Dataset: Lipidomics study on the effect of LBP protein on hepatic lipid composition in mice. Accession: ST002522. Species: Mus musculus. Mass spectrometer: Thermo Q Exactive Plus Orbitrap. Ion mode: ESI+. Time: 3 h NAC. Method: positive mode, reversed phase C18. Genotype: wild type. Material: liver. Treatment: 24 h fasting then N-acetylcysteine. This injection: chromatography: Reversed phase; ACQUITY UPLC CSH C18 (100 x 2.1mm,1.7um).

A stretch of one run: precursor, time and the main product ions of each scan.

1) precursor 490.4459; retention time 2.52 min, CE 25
227.0630 (27) | 259.0357 (3) | 301.0825 (4)
327.2897 (5) | 340.3576 (4) | 384.3831 (14)
428.4089 (7) | 429.2366 (5) | 447.2480 (34)
490.4457 (100)

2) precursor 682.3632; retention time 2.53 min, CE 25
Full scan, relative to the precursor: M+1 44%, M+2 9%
86.0970 (4) | 184.0726 (10) | 341.3033 (5)
469.1088 (5) | 487.2813 (6) | 525.1792 (24)
546.3478 (6) | 553.3381 (6) | 581.2415 (100)
637.3056 (93)

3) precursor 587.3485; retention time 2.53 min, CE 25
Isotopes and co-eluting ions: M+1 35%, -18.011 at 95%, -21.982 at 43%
110.9452 (1) | 146.8301 (1) | 146.8443 (1)
301.2111 (1) | 457.2841 (2) | 513.2809 (1)
569.3387 (2) | 587.3478 (100)

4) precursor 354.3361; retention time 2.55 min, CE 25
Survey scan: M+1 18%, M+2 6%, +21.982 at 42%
81.0703 (19) | 83.0859 (42) | 95.0861 (24)
97.1014 (55) | 111.1170 (39) | 301.2885 (19)
309.3134 (17) | 319.2980 (33) | 336.3253 (100)
354.3351 (88)

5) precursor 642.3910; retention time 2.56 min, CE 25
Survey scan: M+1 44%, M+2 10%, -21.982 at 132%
159.0779 (8) | 184.0726 (7) | 191.9954 (15)
192.0562 (53) | 251.0691 (8) | 299.0827 (5)
539.3279 (7) | 555.3212 (100) | 583.3121 (6)
642.3900 (47)

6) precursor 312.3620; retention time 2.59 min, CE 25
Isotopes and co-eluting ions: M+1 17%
78.0882 (1) | 78.0927 (1) | 130.1731 (1)
153.8932 (1) | 157.0157 (1) | 206.0832 (1)
218.8956 (1) | 219.0881 (1) | 277.2137 (1)
312.3615 (100)

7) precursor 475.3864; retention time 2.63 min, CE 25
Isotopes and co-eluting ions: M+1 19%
134.9814 (2) | 194.1149 (100) | 251.9282 (1)
289.1055 (1)

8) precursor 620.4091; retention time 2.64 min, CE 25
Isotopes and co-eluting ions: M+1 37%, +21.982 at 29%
135.0803 (6) | 184.0735 (3) | 185.0979 (100)
186.1060 (3) | 229.0875 (2) | 261.1049 (2)
301.2097 (2) | 517.3471 (4) | 576.4186 (61)
620.4085 (15)

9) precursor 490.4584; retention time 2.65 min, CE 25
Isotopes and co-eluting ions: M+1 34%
140.1431 (7) | 207.1015 (3) | 227.0631 (2)
228.2373 (3) | 301.2211 (2) | 318.3130 (2)
351.3222 (28) | 377.3386 (7) | 447.2477 (5)
490.4577 (100)

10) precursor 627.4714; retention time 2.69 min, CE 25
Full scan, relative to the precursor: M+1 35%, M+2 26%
104.1072 (100)

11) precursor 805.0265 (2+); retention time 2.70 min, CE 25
86.0968 (4) | 104.1072 (100) | 184.0729 (5)
506.3604 (5) | 513.8065 (3) | 543.3437 (17)
543.8441 (7) | 805.0253 (12) | 982.5814 (7)
1505.9452 (4)

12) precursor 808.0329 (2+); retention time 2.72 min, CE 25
86.0969 (8) | 104.1072 (87) | 146.9818 (4)
184.0730 (32) | 487.2785 (79) | 488.2820 (11)
546.3519 (100) | 547.3558 (17) | 1069.7195 (6)
1070.7185 (3)

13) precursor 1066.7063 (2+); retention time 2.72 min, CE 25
104.1072 (100) | 105.1106 (5) | 184.0730 (11)
524.3701 (8) | 538.3860 (4) | 543.3433 (6)
543.8464 (4) | 544.3393 (6) | 805.0234 (4)
805.5254 (6)

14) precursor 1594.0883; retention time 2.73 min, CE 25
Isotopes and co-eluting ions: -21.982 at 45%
86.0968 (9) | 104.1072 (100) | 105.1106 (7)
487.2786 (56) | 488.2820 (22) | 538.3851 (4)
546.3519 (87) | 547.3553 (45) | 1069.7163 (15)
1070.7184 (26)

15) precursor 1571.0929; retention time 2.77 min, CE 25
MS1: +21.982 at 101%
86.0968 (2) | 104.1071 (40) | 131.0865 (1)
184.0728 (35) | 506.3593 (12) | 524.2960 (1)
524.3696 (100) | 538.3850 (2) | 627.4705 (2)
1047.7332 (30)

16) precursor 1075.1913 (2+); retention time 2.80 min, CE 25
86.0967 (8) | 104.1072 (100) | 184.0730 (67)
506.3578 (10) | 524.3702 (60) | 525.3740 (49)
550.3849 (30) | 551.3884 (41) | 1055.7106 (8)
1101.6531 (12)

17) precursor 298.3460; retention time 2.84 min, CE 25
280.2339 (1) | 298.3460 (100)

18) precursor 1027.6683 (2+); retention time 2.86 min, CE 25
86.0968 (3) | 104.1072 (45) | 136.5814 (1)
184.0726 (3) | 341.3064 (1) | 487.2786 (43)
524.3720 (3) | 546.3519 (100)

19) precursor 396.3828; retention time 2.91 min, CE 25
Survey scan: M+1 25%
83.0859 (4) | 95.0858 (1) | 97.1013 (4)
99.0918 (1) | 111.1167 (2) | 226.7455 (1)
337.3091 (100) | 396.3824 (90)

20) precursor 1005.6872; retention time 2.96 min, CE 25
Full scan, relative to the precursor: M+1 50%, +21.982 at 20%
86.0970 (2) | 104.1072 (42) | 131.0861 (1)
184.0730 (47) | 341.3041 (1) | 506.3605 (13)
524.3702 (100)

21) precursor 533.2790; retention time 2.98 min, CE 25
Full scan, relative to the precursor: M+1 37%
227.1031 (1) | 533.2787 (100)

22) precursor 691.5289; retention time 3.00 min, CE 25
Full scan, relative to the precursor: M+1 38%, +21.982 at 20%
172.8738 (1) | 172.8926 (1) | 184.0727 (1)
379.2620 (2) | 453.2988 (2) | 691.5281 (100)

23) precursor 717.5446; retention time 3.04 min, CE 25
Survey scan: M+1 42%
379.2618 (2) | 453.2995 (1) | 717.5438 (100)

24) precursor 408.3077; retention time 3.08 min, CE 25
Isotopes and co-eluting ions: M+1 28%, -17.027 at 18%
81.0190 (70) | 89.0599 (13) | 94.0266 (30)
150.0889 (13) | 164.1042 (13) | 178.1200 (15)
206.1510 (14) | 221.1747 (18) | 250.1772 (100)
266.1717 (27)

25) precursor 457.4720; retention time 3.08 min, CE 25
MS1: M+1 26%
227.0880 (1) | 228.2317 (98) | 256.2629 (100)
301.2180 (1) | 457.4715 (41)

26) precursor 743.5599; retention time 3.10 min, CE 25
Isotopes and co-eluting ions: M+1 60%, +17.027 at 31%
184.0728 (1) | 185.8810 (1) | 301.2221 (2)
301.2560 (1) | 405.2780 (2) | 461.3051 (1)
479.3146 (1) | 743.5598 (100)

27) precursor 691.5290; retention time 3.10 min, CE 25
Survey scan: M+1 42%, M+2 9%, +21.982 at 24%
172.8735 (1) | 172.8925 (1) | 379.2619 (2)
453.2992 (2) | 691.5279 (100)

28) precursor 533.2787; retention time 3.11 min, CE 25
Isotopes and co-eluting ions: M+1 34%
104.1069 (1) | 301.2245 (1) | 474.3018 (1)
533.2783 (100)

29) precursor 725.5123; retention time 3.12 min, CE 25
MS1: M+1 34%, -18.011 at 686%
184.0735 (9) | 301.2134 (16) | 301.2468 (8)
436.2097 (8) | 533.9061 (8) | 707.5037 (100)
725.5073 (23)

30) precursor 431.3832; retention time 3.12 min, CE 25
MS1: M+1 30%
81.0704 (78) | 95.0863 (95) | 227.7538 (80)
228.1945 (82) | 301.2206 (70) | 399.0608 (50)
431.3797 (100)

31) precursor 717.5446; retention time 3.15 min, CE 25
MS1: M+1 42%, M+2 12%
379.2615 (2) | 405.2783 (1) | 453.2991 (1)
479.3152 (1) | 717.5440 (100)

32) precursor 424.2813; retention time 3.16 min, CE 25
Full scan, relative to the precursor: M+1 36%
77.9976 (39) | 85.0287 (94) | 89.0600 (67)
96.9924 (96) | 110.9377 (43) | 133.0860 (80)
229.2256 (72) | 239.1487 (100) | 266.1500 (38)

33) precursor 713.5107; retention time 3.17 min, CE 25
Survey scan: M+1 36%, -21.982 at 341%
301.2116 (4) | 401.2438 (1) | 435.2885 (3)
475.2809 (1) | 713.5104 (100)

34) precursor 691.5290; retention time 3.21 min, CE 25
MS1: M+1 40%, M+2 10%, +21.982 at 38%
172.8738 (1) | 172.8928 (1) | 379.2624 (2)
453.2987 (2) | 691.5282 (100)

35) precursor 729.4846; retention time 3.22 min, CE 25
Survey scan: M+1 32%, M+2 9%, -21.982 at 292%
81.0514 (3) | 184.0728 (9) | 185.0770 (1)
301.2044 (1) | 301.2376 (1) | 301.9577 (1)
367.4409 (1) | 417.2194 (1) | 525.7598 (1)
729.4829 (100)

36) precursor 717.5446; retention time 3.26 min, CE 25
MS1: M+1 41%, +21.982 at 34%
379.2629 (1) | 405.2773 (1) | 453.2987 (1)
479.3126 (1) | 717.5439 (100)

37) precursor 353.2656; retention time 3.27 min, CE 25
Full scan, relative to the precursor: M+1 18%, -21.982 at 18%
75.2596 (4) | 80.6102 (4) | 80.8390 (4)
90.5308 (5) | 104.8241 (4) | 168.4274 (5)
306.9017 (6) | 353.2694 (100)

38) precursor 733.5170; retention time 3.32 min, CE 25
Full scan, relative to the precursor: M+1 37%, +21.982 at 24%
80.9371 (3) | 104.1071 (5) | 110.9361 (4)
184.0728 (24) | 301.2068 (5) | 301.2418 (6)
469.3419 (3) | 665.4853 (4) | 733.5219 (100)

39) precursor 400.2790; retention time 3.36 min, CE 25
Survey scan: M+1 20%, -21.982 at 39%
85.0289 (2) | 100.0667 (1) | 100.0738 (1)
105.9836 (1) | 110.9418 (1) | 115.0870 (1)
227.0011 (1) | 338.3415 (1) | 400.2799 (100)

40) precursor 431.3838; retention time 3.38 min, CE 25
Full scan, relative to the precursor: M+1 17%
83.0860 (51) | 90.9771 (71) | 95.0856 (61)
97.1017 (56) | 107.0853 (44) | 109.1016 (46)
175.1477 (44) | 226.9344 (100) | 301.2422 (63)
389.9431 (40)

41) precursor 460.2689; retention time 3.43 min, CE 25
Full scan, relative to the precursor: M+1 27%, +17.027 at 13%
119.0855 (100) | 135.0804 (24) | 146.9813 (5)
147.0645 (3) | 162.1599 (3) | 281.1375 (6)
313.2724 (5) | 314.2778 (4) | 415.2112 (8)
417.2733 (7)

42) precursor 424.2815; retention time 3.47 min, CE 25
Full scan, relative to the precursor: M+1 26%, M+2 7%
85.0285 (48) | 89.0599 (61) | 96.9925 (100)
133.0856 (91) | 226.8985 (74) | 237.1481 (57)
239.1482 (70) | 252.1346 (53) | 288.9189 (47)
301.2372 (56)

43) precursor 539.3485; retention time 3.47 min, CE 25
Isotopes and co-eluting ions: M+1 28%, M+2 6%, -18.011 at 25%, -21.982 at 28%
104.1072 (4) | 105.1107 (1) | 134.8306 (1)
134.8435 (1) | 184.0730 (5) | 185.0764 (1)
301.2348 (1) | 409.2856 (2) | 521.3282 (2)
539.3470 (100)

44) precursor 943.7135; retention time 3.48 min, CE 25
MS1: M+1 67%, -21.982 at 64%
104.1069 (2) | 156.1444 (2) | 184.0736 (3)
293.6971 (2) | 310.1741 (2) | 325.2105 (24)
640.4899 (5) | 641.4920 (100) | 641.5931 (2)
845.2858 (2)

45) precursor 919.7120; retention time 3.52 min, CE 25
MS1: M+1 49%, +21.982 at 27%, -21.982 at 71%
77.9777 (36) | 226.8083 (100) | 301.2120 (74)
304.3225 (37) | 621.0900 (46) | 823.8536 (42)

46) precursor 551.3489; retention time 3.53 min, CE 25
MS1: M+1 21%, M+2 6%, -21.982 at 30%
137.8309 (2) | 137.8417 (1) | 184.0726 (1)
229.1479 (1) | 383.1391 (2) | 421.2866 (3)
439.2027 (6) | 495.2658 (10) | 533.3387 (2)
551.3475 (100)

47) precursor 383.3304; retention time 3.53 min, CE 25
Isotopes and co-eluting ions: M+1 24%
81.0702 (100) | 83.0862 (29) | 95.0866 (49)
118.0864 (92) | 124.9704 (32) | 228.9629 (32)
301.2178 (31)

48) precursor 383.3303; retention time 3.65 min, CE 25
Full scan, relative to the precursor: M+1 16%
81.0704 (4) | 99.0924 (2) | 109.1014 (2)
176.1198 (2) | 187.7857 (2) | 301.2086 (2)
301.2400 (2) | 301.9085 (2) | 308.9000 (1)
383.3264 (100)

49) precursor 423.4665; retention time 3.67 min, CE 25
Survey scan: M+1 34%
105.8626 (2) | 105.8698 (1) | 113.8551 (1)
119.9212 (1) | 120.0140 (1) | 207.0844 (1)
301.2233 (2) | 301.2642 (1) | 355.9512 (1)
423.4659 (100)

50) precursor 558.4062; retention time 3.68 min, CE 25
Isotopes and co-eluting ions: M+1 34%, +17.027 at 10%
88.1124 (7) | 102.1280 (100) | 228.2108 (4)
301.2276 (3)

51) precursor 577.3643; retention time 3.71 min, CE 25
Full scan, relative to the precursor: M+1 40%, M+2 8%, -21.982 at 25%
85.1008 (1) | 95.0857 (3) | 97.1012 (2)
109.1010 (2) | 246.9450 (1) | 301.2309 (2)
367.1470 (1) | 447.3033 (2) | 559.3506 (3)
577.3625 (100)

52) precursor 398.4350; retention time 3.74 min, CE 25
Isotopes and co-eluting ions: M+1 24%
78.0808 (1) | 102.1284 (2) | 301.2185 (3)
398.4349 (100)

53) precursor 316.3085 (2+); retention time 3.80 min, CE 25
140.1430 (34) | 168.5282 (2) | 279.7626 (4)
316.3088 (25) | 450.4271 (3) | 492.3914 (3)
492.4740 (100) | 493.4768 (20) | 518.4871 (28)
519.4931 (7)

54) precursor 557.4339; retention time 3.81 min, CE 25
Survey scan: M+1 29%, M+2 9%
77.0881 (40) | 88.1124 (48) | 110.9422 (42)
133.0863 (54) | 227.0827 (100) | 227.1054 (51)
301.2357 (52) | 321.8050 (42) | 490.3066 (49)
550.8757 (44)

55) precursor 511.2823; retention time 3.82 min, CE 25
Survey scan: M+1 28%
104.1069 (4) | 124.9117 (1) | 142.9383 (100)
168.0674 (2) | 176.0387 (1) | 184.0728 (2)
198.1687 (1) | 301.2201 (4)

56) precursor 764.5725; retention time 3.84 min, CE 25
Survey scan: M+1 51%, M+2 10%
102.1278 (100) | 109.1016 (4) | 184.0725 (4)
301.2207 (10) | 384.0768 (4) | 491.3786 (4)
549.0714 (4) | 623.5043 (12) | 686.3605 (3)

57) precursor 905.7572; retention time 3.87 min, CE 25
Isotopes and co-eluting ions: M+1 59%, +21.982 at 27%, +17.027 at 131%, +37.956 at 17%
184.0726 (12) | 293.2094 (7) | 301.2059 (8)
301.2415 (12) | 505.3677 (7) | 578.5172 (9)
605.5453 (9) | 606.5521 (11) | 625.5155 (6)
905.7534 (100)

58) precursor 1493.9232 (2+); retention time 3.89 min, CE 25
245.1310 (62) | 358.2149 (51) | 500.2896 (75)
599.3553 (40) | 852.4692 (47) | 856.4982 (40)
1008.5665 (49) | 1449.8984 (69) | 1450.3745 (53)
1493.9120 (100)

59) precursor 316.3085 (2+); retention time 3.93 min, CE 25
140.1431 (32) | 227.8908 (4) | 279.7649 (4)
301.2167 (3) | 316.3094 (18) | 450.4273 (3)
492.4739 (100) | 493.4767 (20) | 518.4901 (26)
519.4923 (4)

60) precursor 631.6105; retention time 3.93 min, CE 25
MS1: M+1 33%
94.0444 (1) | 110.9394 (2) | 140.1431 (5)
301.2325 (3) | 391.3822 (2) | 424.9675 (2)
477.5558 (2) | 518.4915 (3) | 631.6097 (100)

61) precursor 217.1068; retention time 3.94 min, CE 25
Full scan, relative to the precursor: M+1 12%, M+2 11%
89.0599 (8) | 101.0598 (8) | 111.0441 (33)
127.0752 (4) | 129.0544 (9) | 143.0704 (4)
155.0700 (65) | 173.0805 (67) | 199.0961 (7)
217.1058 (100)

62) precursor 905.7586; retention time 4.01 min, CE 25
95.0857 (3) | 184.0736 (4) | 274.7328 (2)
601.5203 (4) | 603.5377 (6) | 604.5433 (4)
606.5579 (3) | 623.5004 (10) | 625.5099 (4)
905.7552 (100)

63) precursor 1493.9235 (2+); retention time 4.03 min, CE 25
245.1311 (51) | 429.2493 (37) | 500.2880 (75)
599.3579 (44) | 682.3922 (39) | 856.4906 (35)
1008.5602 (38) | 1449.8916 (52) | 1450.3992 (49)
1493.9180 (100)

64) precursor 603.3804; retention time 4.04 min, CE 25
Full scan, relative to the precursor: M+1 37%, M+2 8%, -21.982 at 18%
83.0863 (1) | 88.9349 (1) | 95.0857 (1)
109.1008 (1) | 150.8386 (1) | 301.2215 (1)
301.2924 (1) | 473.3156 (2) | 585.3661 (2)
603.3776 (100)

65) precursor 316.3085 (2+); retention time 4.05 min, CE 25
140.1431 (29) | 228.2589 (6) | 279.7632 (4)
280.2657 (5) | 301.2269 (4) | 316.3127 (21)
492.4734 (100) | 493.4777 (24) | 518.4894 (27)
519.4874 (5)

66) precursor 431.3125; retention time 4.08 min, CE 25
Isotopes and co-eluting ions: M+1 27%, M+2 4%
107.8236 (1) | 431.3124 (100)

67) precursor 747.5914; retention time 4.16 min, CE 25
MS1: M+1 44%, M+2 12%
83.0632 (3) | 83.0695 (1) | 184.0731 (1)
186.8883 (1) | 186.9099 (1) | 407.2935 (2)
463.3201 (1) | 481.3286 (1) | 747.5907 (100)

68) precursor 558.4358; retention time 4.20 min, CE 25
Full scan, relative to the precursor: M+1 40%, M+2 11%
102.0921 (1) | 162.9556 (1) | 256.2627 (44)
301.2423 (1) | 515.3100 (1) | 540.4257 (1)
558.4355 (100)

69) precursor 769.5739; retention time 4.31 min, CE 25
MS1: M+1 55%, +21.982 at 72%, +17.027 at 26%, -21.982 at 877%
329.2416 (4) | 429.2759 (1) | 463.3194 (3)
503.3120 (1) | 769.5723 (100)

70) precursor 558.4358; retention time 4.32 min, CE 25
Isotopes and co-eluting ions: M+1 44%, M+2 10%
256.2628 (40) | 540.4243 (1) | 558.4355 (100)

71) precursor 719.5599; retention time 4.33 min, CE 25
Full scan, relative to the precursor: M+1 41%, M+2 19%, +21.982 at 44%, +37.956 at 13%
79.9488 (3) | 119.0855 (3) | 179.8823 (1)
179.8991 (1) | 184.0732 (5) | 185.0772 (1)
207.9336 (1) | 407.2945 (1) | 481.3270 (1)
719.5613 (100)

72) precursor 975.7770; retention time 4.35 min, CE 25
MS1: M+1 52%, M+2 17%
167.8770 (1) | 184.0741 (2) | 327.2264 (15)
407.2927 (1) | 670.5434 (5) | 671.5392 (100)

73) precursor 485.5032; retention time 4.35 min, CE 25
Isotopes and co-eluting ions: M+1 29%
228.2314 (1) | 256.2628 (100) | 284.2933 (1)
485.5031 (23)

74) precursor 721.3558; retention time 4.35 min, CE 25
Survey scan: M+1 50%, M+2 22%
184.0737 (1) | 301.2249 (1) | 721.3547 (100)

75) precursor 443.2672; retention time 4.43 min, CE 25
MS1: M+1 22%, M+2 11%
149.0115 (2) | 323.2245 (22) | 341.2354 (100)
359.2459 (34) | 364.2513 (8) | 382.2611 (3)
383.2832 (4) | 397.2617 (14) | 415.2740 (3)
443.2676 (19)

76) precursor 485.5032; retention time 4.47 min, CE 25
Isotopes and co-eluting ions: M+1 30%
228.2317 (7) | 256.2629 (100) | 284.2941 (7)
485.5032 (23)

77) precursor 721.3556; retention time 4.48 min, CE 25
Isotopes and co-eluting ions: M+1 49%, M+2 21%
721.0551 (1) | 721.1220 (1) | 721.3545 (100)
721.5892 (1) | 721.6606 (1)

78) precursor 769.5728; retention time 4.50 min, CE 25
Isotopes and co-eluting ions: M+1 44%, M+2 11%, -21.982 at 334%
329.2420 (4) | 429.2744 (1) | 463.3194 (3)
503.3132 (1) | 769.5724 (100)

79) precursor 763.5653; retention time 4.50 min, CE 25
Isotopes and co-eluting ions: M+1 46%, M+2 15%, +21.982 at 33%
184.0729 (9) | 185.0760 (2) | 190.8838 (1)
227.7482 (2) | 301.2331 (2) | 519.4139 (1)
633.5058 (4) | 644.4433 (3) | 689.4362 (4)
763.5678 (100)

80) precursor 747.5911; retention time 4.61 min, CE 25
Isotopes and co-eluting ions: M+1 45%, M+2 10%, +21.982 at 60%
83.0632 (3) | 83.0695 (1) | 186.8885 (1)
186.9102 (1) | 407.2935 (2) | 481.3300 (2)
747.5908 (100)

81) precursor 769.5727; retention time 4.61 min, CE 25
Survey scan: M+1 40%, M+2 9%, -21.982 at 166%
329.2417 (3) | 429.2761 (1) | 463.3200 (3)
503.3090 (1) | 769.5729 (100)

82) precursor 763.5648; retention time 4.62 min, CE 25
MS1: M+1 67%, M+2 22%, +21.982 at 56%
184.0729 (20) | 186.9897 (6) | 301.2215 (16)
372.8596 (5) | 457.7872 (7) | 763.5649 (100)

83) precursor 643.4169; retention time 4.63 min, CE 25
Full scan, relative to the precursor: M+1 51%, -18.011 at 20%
80.0252 (1) | 117.1072 (1) | 166.8051 (1)
198.9557 (1) | 251.1241 (4) | 300.9590 (1)
611.4249 (3) | 625.4041 (2) | 643.4197 (100)

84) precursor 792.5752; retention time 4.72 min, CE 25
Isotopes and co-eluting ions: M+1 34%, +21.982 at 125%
86.0966 (4) | 124.9997 (1) | 126.8805 (1)
170.9341 (2) | 184.0729 (100) | 301.2256 (1)
470.4754 (1) | 609.4484 (3) | 651.5296 (4)
792.5762 (15)

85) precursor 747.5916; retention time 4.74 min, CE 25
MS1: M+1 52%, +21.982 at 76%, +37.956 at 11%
83.0631 (3) | 89.0600 (1) | 168.1943 (1)
184.0734 (2) | 186.9069 (1) | 301.2108 (1)
301.2481 (2) | 407.2964 (2) | 481.3303 (2)
747.5921 (100)

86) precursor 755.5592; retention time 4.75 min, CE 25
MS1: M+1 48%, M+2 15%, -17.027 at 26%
126.0218 (71) | 159.1161 (4) | 208.0628 (4)
319.2422 (9) | 337.2515 (29) | 355.2621 (26)
462.2665 (51) | 480.2769 (100) | 498.2888 (5)
755.5573 (5)

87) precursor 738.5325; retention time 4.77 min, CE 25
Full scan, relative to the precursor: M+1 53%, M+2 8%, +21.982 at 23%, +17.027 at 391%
126.0218 (100) | 159.1163 (7) | 161.1325 (6)
184.0730 (7) | 208.0634 (6) | 319.2417 (12)
337.2515 (32) | 355.2630 (28) | 462.2660 (46)
480.2769 (67)

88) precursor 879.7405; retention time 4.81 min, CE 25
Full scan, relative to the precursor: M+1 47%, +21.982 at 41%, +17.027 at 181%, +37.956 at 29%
301.2267 (5) | 577.5186 (6) | 578.5211 (5)
579.5356 (4) | 580.5379 (5) | 597.4894 (4)
599.4995 (4) | 606.5556 (4) | 623.5046 (6)
879.7401 (100)

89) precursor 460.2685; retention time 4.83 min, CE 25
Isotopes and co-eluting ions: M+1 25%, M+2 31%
119.0855 (100) | 123.9023 (2) | 129.0544 (4)
135.0804 (21) | 147.0645 (4) | 281.1356 (4)
301.2370 (6) | 313.2726 (3) | 415.2100 (10)
425.3274 (4)

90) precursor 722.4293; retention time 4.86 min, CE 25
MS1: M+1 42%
102.1279 (100)

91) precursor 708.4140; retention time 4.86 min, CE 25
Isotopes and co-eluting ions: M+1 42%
88.1124 (100)

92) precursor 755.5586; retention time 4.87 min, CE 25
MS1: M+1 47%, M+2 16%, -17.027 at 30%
126.0219 (68) | 159.1174 (4) | 161.1326 (4)
208.0633 (4) | 319.2418 (10) | 337.2511 (28)
355.2627 (21) | 462.2667 (49) | 480.2772 (100)
498.2862 (4)

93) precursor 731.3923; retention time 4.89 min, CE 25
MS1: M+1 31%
111.0918 (100) | 229.8180 (1) | 229.8415 (1)

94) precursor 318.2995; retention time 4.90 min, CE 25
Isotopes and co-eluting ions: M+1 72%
256.2616 (13) | 301.2290 (5) | 318.2997 (100)

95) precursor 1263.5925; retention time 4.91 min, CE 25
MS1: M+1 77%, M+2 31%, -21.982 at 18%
160.8151 (1) | 643.2912 (100) | 684.3188 (4)

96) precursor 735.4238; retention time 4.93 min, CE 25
98.0965 (3) | 110.9306 (2) | 113.1076 (3)
115.0868 (2) | 115.1230 (100) | 184.0729 (8)
301.2148 (3) | 310.3796 (2) | 522.9625 (2)
582.7381 (2)

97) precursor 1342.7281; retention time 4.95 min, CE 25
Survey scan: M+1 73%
102.1280 (100) | 158.8007 (2) | 301.2230 (3)
1187.4420 (2)

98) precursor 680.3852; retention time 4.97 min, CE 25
301.2201 (7) | 433.1515 (6) | 453.1223 (6)
495.2651 (34) | 509.1841 (20) | 551.3276 (37)
565.2437 (8) | 607.3882 (31) | 621.3095 (100)
663.4497 (15)

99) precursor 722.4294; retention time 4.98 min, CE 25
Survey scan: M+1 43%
102.1279 (100)

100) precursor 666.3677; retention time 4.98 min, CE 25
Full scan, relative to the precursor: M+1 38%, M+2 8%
215.1429 (2) | 223.0512 (3) | 271.2044 (4)
279.1143 (5) | 335.1762 (7) | 433.1544 (5)
453.1225 (5) | 509.1844 (23) | 565.2469 (12)
621.3097 (100)
